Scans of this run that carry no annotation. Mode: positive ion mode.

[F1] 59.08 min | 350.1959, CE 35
- major (above 15% of base peak): 332.2480
- minor (below 15%): 333.2626

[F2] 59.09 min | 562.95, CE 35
- major (above 15% of base peak): 349.9657 397.4567 401.0514 403.0801 475.7923 502.1972 503.5049 506.1578 517.3669 522.7946 526.5466 527.4217 544.2668 545.3335 554.1502
- minor (below 15%): 316.0667 346.2853 347.0532 379.2891 465.0227 525.8160

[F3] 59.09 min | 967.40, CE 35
- major (above 15% of base peak): 442.1903 749.5508 793.4595 905.5402 949.2968

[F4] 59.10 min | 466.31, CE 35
- major (above 15% of base peak): 430.2727 448.1715
- minor (below 15%): 286.0066 449.4668 457.5024

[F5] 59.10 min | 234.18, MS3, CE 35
- major (above 15% of base peak): 110.0010 124.0231 139.9828 146.9971 159.1175 161.1429 174.1134 201.1785 202.1303 216.3029 217.1542
- minor (below 15%): 119.0086 125.0915 126.0437 131.1691 133.0320 137.0736 145.0207 149.2577 154.1735 156.7002 173.1406 175.1909 176.2020 177.1518 180.2665 192.1537 199.1355

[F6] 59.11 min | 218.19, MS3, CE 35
- major (above 15% of base peak): 119.0232 136.2555 137.0872 138.0879 159.1118 161.9077 201.2469
- minor (below 15%): 82.0652 95.2716 96.1350 98.0342 112.2027 121.0460 123.8850 145.2104 173.0351 189.5666 190.2059 199.0987

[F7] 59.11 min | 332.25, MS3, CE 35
- major (above 15% of base peak): 201.0076 229.0655 304.3572 314.3362
- minor (below 15%): 135.1054 315.0410

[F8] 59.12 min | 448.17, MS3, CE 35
- major (above 15% of base peak): 430.3986
- minor (below 15%): 359.0505 367.9751 419.1518 433.1801

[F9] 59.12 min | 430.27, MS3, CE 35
- major (above 15% of base peak): 337.2091 355.3993 412.4175
- minor (below 15%): 140.9584 319.2864 327.3739

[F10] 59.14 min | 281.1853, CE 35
- major (above 15% of base peak): 218.1341 234.1609
- minor (below 15%): 153.0225 201.1246 235.2328 263.2039

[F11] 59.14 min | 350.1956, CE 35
- major (above 15% of base peak): 332.2011
- minor (below 15%): 304.3531

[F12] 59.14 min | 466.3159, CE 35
- major (above 15% of base peak): 430.2912 448.2467
- minor (below 15%): 285.8942 406.4574 449.2275

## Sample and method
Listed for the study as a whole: food metagenome, blank sample
Acquired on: LTQ-FT (Thermo Fisher Scientific)
Sample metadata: food: Pork sausage Vienna; organism: food metagenome
Study: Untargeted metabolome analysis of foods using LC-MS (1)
